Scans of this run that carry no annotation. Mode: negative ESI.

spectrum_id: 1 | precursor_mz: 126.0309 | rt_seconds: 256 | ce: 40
Product m/z  rel. int.
51.184       199
61.782       211
83.985       238
126.031      999

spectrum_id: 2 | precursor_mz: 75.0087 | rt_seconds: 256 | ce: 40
Product m/z  rel. int.
55.885       71
75.009       999

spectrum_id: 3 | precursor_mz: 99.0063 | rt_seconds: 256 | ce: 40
Product m/z  rel. int.
59.014       999
91.882       58
99.009       126

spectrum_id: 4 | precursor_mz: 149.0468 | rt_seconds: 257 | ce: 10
Product m/z  rel. int.
55.984       100
61.988       919
63.993       999
81.051       124
126.137      111
149.047      819

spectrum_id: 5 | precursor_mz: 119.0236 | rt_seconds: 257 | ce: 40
Product m/z  rel. int.
60.975       132
61.988       300
65.034       87
66.010       928
76.970       999
92.013       111
93.021       221
94.981       196
101.007      117

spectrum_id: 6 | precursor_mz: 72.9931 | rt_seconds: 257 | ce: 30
Product m/z  rel. int.
72.029       46
72.993       230
73.030       999

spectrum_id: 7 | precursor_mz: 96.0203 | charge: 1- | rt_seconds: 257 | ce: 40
Product m/z  rel. int.
54.061       25
63.620       23
82.825       26
96.020       999

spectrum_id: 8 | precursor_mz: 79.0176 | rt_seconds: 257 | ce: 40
Product m/z  rel. int.
68.044       88
79.018       999

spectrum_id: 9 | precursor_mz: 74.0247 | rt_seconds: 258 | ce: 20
Product m/z  rel. int.
54.641       38
60.918       38
66.658       37
74.025       999

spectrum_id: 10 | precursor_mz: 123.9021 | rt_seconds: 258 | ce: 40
Product m/z  rel. int.
79.957       551
123.902      999

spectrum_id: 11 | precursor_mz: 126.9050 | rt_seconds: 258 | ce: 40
Product m/z  rel. int.
57.070       12
59.014       75
126.905      999

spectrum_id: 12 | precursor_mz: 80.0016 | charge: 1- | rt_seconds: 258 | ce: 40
Product m/z  rel. int.
80.002       999

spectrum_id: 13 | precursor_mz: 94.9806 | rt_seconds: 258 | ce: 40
Product m/z  rel. int.
76.970       999
94.981       763

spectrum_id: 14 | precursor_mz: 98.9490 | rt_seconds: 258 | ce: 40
Product m/z  rel. int.
59.014       196
71.014       44
98.949       999

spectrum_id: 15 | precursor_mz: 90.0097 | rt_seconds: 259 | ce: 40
Product m/z  rel. int.
54.323       159
58.573       181
60.464       156
62.880       199
68.971       217
90.010       999

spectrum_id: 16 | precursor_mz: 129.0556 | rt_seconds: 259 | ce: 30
Product m/z  rel. int.
51.491       949
57.010       999
60.497       953
116.402      913
121.638      950

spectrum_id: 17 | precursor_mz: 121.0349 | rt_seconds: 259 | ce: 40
Product m/z  rel. int.
61.989       310
93.021       158
94.024       291
121.037      999

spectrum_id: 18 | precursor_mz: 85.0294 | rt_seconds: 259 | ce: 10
Product m/z  rel. int.
57.993       742
85.029       999

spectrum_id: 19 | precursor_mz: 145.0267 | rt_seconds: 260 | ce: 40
Product m/z  rel. int.
61.988       133
66.010       187
71.051       80
98.050       48
103.063      51
117.021      59
145.027      999

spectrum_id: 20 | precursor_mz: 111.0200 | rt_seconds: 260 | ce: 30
Product m/z  rel. int.
51.781       73
62.552       80
64.909       93
101.703      86
111.020      999

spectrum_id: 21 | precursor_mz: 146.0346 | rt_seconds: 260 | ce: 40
Product m/z  rel. int.
61.988       999
66.010       182
118.016      52
119.024      52
146.036      125

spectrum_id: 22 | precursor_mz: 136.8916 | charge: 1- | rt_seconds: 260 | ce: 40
Product m/z  rel. int.
66.010       65
93.035       51
136.892      999

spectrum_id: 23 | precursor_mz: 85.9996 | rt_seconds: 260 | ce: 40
Product m/z  rel. int.
72.005       148
82.869       158
86.000       999

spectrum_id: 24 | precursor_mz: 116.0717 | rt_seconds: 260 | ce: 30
Product m/z  rel. int.
99.926       369
116.072      999

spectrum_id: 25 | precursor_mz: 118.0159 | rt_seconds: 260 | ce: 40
Product m/z  rel. int.
66.010       84
74.025       176
90.010       391
100.926      194
115.843      50
118.016      999

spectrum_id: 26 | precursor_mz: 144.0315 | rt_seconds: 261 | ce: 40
Product m/z  rel. int.
61.988       999

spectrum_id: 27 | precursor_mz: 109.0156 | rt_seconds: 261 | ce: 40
Product m/z  rel. int.
55.366       85
57.391       73
61.694       74
61.845       74
66.010       195
85.255       76
95.519       79
109.016      999

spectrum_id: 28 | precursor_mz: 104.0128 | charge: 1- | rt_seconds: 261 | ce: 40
Product m/z  rel. int.
51.185       62
104.013      999

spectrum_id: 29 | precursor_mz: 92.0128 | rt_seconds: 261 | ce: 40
Product m/z  rel. int.
51.999       203
65.015       973
66.010       999

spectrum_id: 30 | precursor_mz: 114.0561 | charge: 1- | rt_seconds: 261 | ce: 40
Product m/z  rel. int.
84.983       146
114.056      999

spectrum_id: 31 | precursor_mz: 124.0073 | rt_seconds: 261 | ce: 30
Product m/z  rel. int.
59.014       171
79.957       376
117.062      131
124.007      999

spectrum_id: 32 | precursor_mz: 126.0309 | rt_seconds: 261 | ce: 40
Product m/z  rel. int.
62.917       128
88.054       159
126.031      999

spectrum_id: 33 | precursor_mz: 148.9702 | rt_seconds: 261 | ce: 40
Product m/z  rel. int.
61.988       926
63.993       999
66.010       190
76.880       128
134.025      289

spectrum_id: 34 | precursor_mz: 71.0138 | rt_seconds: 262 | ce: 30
Product m/z  rel. int.
68.722       217
71.014       999

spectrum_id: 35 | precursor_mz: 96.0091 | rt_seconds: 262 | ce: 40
Product m/z  rel. int.
66.361       158
96.009       999

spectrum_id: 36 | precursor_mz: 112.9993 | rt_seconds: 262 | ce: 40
Product m/z  rel. int.
68.996       999
92.899       120
113.000      342

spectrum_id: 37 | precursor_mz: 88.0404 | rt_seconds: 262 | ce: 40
Product m/z  rel. int.
74.185       38
88.040       999

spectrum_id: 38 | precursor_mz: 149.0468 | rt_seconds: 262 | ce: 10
Product m/z  rel. int.
53.048       113
61.988       780
63.993       818
91.879       146
149.047      999

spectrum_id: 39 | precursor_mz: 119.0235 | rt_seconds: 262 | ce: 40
Product m/z  rel. int.
61.988       409
66.010       990
76.970       999
83.912       87
92.013       158
93.021       198
94.890       114
94.981       333
101.007      157

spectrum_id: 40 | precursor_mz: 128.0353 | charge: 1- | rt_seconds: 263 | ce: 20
Product m/z  rel. int.
59.926       22
64.549       22
128.035      999

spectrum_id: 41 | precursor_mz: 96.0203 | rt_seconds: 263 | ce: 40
Product m/z  rel. int.
96.009       141
96.020       999

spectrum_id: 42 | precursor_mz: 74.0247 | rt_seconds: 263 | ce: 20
Product m/z  rel. int.
58.033       37
74.025       999

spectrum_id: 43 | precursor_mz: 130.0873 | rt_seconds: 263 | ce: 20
Product m/z  rel. int.
61.988       112
130.087      999

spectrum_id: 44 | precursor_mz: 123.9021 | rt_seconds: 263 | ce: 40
Product m/z  rel. int.
59.014       121
79.958       225
100.997      78
108.856      85
123.902      999

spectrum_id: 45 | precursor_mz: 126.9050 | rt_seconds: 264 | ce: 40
Product m/z  rel. int.
53.643       18
59.014       43
71.832       19
83.549       15
85.135       18
93.089       21
94.518       20
112.619      18
126.905      999

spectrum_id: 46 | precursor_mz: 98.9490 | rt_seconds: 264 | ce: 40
Product m/z  rel. int.
59.014       259
98.949       999

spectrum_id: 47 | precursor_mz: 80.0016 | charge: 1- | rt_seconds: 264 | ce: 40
Product m/z  rel. int.
57.333       25
61.754       27
69.743       26
80.002       999

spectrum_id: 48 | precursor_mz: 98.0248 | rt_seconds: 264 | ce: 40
Product m/z  rel. int.
84.935       130
98.025       999

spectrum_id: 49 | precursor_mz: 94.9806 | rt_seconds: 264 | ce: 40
Product m/z  rel. int.
76.970       701
94.981       999

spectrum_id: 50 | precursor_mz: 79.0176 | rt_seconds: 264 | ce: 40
Product m/z  rel. int.
53.031       118
79.018       999

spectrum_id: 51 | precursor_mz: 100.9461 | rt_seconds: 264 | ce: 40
Product m/z  rel. int.
57.632       112
95.404       118
100.946      999

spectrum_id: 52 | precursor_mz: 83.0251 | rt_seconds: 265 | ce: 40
Product m/z  rel. int.
68.002       53
76.255       10
83.025       999

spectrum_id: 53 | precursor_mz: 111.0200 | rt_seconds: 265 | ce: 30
Product m/z  rel. int.
111.000      115
111.010      139
111.020      999

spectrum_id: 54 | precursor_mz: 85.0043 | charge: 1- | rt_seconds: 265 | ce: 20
Product m/z  rel. int.
63.548       994
69.917       999

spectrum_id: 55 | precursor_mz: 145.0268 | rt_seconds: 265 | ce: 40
Product m/z  rel. int.
61.988       94
62.985       48
66.010       202
71.050       63
106.053      50
117.021      48
145.027      999

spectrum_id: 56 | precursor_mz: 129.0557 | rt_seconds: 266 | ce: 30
Product m/z  rel. int.
55.155       824
55.572       866
63.495       999
91.444       819
112.453      820

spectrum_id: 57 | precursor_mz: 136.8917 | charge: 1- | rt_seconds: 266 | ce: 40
Product m/z  rel. int.
99.926       51
136.892      999

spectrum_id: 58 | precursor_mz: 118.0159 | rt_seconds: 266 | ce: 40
Product m/z  rel. int.
74.025       130
86.010       48
90.010       285
93.867       45
100.926      187
118.016      999

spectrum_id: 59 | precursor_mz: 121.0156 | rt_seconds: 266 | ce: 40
Product m/z  rel. int.
94.024       113
121.016      999

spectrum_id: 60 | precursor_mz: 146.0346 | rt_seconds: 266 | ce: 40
Product m/z  rel. int.
61.988       999
66.010       194
119.024      43
146.036      121

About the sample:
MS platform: Thermo Orbitrap Exploris 120
Study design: Intestinal epithelial cell-specific TIGAR knockout mice were compared with floxed control mice to test whether accumulation of 6-phosphogluconate and lactate seen in TIGAR-knockout cells is conserved in vivo. Colon tissue from three mice per genotype was analysed by untargeted metabolomics.
Run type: pooled QC
Method: QC scan range m/z 70-160
Sample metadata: chromatography: HILIC; Atlantis Premier BEH Z-HILIC Column (2.1 × 100 mm, 1.7 μm); material: Colon
Title: Untargeted metabolomics of the colon tissues from TIGARf/f mice and TIGARf/fVil1-Cre mice
